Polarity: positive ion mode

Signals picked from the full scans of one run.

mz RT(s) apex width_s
230.141 601 3.4e3 7
229.139 601 1.1e4 28
248.055 601 3.4e3 5
786.597 601 2.7e3 26
620.436 601 4.2e3 25
220.023 602 5.2e3 4
235.043 602 2.3e3 8
784.578 602 2.3e3 17
204.122 602 2.6e3 19
808.574 602 3.0e3 2
280.095 602 2.5e3 10
808.585 603 2.9e3 3
230.138 603 2.6e3 3
190.106 604 2.6e3 3
247.163 605 3.4e3 3
808.576 605 3.2e3 14
625.390 606 3.3e3 43
190.108 606 3.1e3 45
139.095 607 2.9e3 8
236.073 607 5.0e3 8
576.409 608 6.1e3 42
218.151 608 2.7e3 5
189.113 608 3.7e3 30
248.055 609 3.8e3 4
406.263 609 2.8e3 72
218.148 609 2.6e3 5
190.105 610 3.0e3 3
220.023 610 5.0e3 8
220.026 611 5.4e3 14
235.043 611 2.6e3 11
354.286 611 2.3e3 6
229.142 612 9.1e3 3
236.070 612 5.0e3 3
349.183 612 3.2e3 72
177.113 612 2.8e3 36
139.097 612 3.0e3 6
428.335 612 2.3e3 43
430.378 613 1.5e4 6
236.073 613 5.4e3 3
248.055 614 3.3e3 8
247.167 615 3.7e3 16
218.148 615 2.7e3 8
236.070 617 5.2e3 5
190.109 617 2.9e3 10
532.388 621 4.4e3 2
359.235 622 3.9e3 3
236.073 622 5.4e3 8
220.023 624 4.8e3 5
189.117 624 3.7e3 2
218.151 624 2.8e3 4
230.141 625 2.9e3 11
236.070 626 5.7e3 7
406.264 626 2.8e3 9
218.151 627 2.9e3 2
245.099 627 2.8e3 12
248.055 627 3.0e3 8
220.026 628 5.0e3 4
178.134 629 2.6e3 4
137.107 629 5.4e3 43
152.118 629 4.5e3 10
123.092 630 1.6e4 150
147.091 630 2.6e3 11
312.328 630 1.0e4 1
310.312 630 9.8e3 2
140.997 630 5.6e3 2
167.993 630 5.4e3 2
316.932 630 4.9e3 3
318.927 630 3.9e3 2
225.196 630 2.7e3 2
292.986 630 2.4e3 2
150.102 631 1.2e4 7
164.117 631 5.3e3 11
274.273 631 4.2e3 5
174.101 631 2.5e3 15
138.102 631 1.5e4 8
109.075 631 9.0e3 16
149.082 631 5.7e3 117
190.111 631 4.2e3 2
175.096 631 3.6e3 9
126.067 631 2.7e3 6
153.107 631 2.5e3 4
166.107 631 1.9e4 6
133.075 631 2.7e3 13
151.095 631 2.5e3 3
97.076 631 1.5e4 4
158.027 632 3.5e3 8
280.095 633 2.9e3 9
171.185 633 2.5e3 6
185.115 633 1.1e4 65
229.142 634 1.6e4 3
100.112 634 6.1e3 8
488.357 634 6.0e3 14
245.099 634 4.5e3 5
338.340 634 3.5e3 12
444.330 634 3.4e3 15
337.106 634 3.3e3 3
121.966 635 1.6e4 2
149.931 635 1.4e4 2
326.876 635 7.4e3 3
123.964 635 7.3e3 2
301.074 635 6.2e3 4
62.930 635 5.1e3 2
316.930 635 4.9e3 2
437.191 635 4.7e3 3
318.927 635 3.1e3 3
379.917 635 2.7e3 3
188.958 635 2.5e3 2
190.957 635 2.4e3 2
359.240 635 1.9e4 3
532.383 635 1.1e4 4
189.113 635 9.3e3 7
837.195 635 8.2e3 1
447.904 635 7.1e3 2
191.129 635 5.8e3 8
254.141 635 5.7e3 3
177.113 635 5.6e3 7
425.215 635 4.8e3 3
561.412 635 4.1e3 2
441.296 635 3.8e3 3
243.941 635 3.7e3 2
176.118 635 3.5e3 14
369.351 635 3.5e3 3
333.151 635 3.4e3 3
515.888 635 3.3e3 3
651.867 635 2.8e3 2
428.333 635 2.7e3 9
203.127 635 2.6e3 2
148.087 635 1.6e4 3
576.408 635 1.2e4 3
713.443 635 1.1e4 2
620.433 635 9.9e3 3
218.148 635 8.5e3 4
162.102 635 6.6e3 15
207.123 635 6.4e3 2
204.122 635 6.1e3 6
832.240 635 6.0e3 2
605.439 635 3.5e3 2
583.878 635 3.2e3 2
517.386 635 2.7e3 3
163.097 636 1.2e4 7
110.072 636 1.0e4 172
524.272 636 9.6e3 1
311.086 636 8.2e3 1
213.111 636 5.7e3 3
816.579 636 1.9e4 2
818.594 636 1.6e4 2
432.164 636 1.6e4 1
872.540 636 1.5e4 2
784.865 636 1.2e4 1
749.511 636 1.1e4 2
344.301 636 1.1e4 2
860.606 636 1.1e4 2
721.471 636 1.0e4 2
738.518 636 5.6e3 2
771.547 636 1.9e4 2
385.901 636 1.9e4 2
870.542 636 1.6e4 1
502.290 636 1.6e4 3
477.760 636 1.6e4 2
842.525 636 1.2e4 2
785.067 636 1.1e4 1
456.760 636 1.1e4 2
216.950 636 1.0e4 2
856.567 636 7.7e3 1
199.946 636 7.6e3 2
828.531 636 7.3e3 2
522.355 636 5.9e3 2
747.484 636 5.7e3 2
729.582 636 5.0e3 2
866.507 636 4.9e3 2
385.755 636 1.9e4 2
838.626 636 1.9e4 2
403.760 636 1.9e4 2
404.784 636 1.8e4 2
395.758 636 1.8e4 2
381.741 636 1.7e4 2
339.221 636 1.7e4 2
405.787 636 1.7e4 2
378.748 636 1.6e4 2
753.543 636 1.5e4 2
401.283 636 1.5e4 2
797.622 636 1.4e4 1
364.261 636 1.4e4 2
743.529 636 1.4e4 1
343.195 636 1.3e4 2
331.844 636 1.3e4 2
674.510 636 1.3e4 2
346.259 636 1.2e4 2
406.790 636 1.2e4 2
776.551 636 1.1e4 2
490.810 636 1.1e4 2
361.273 636 1.1e4 2
370.751 636 1.1e4 2
805.079 636 1.1e4 1
383.760 636 1.0e4 2
336.219 636 1.0e4 2
731.597 636 9.8e3 2
751.049 636 9.6e3 2
764.051 636 9.6e3 2
896.546 636 9.6e3 2
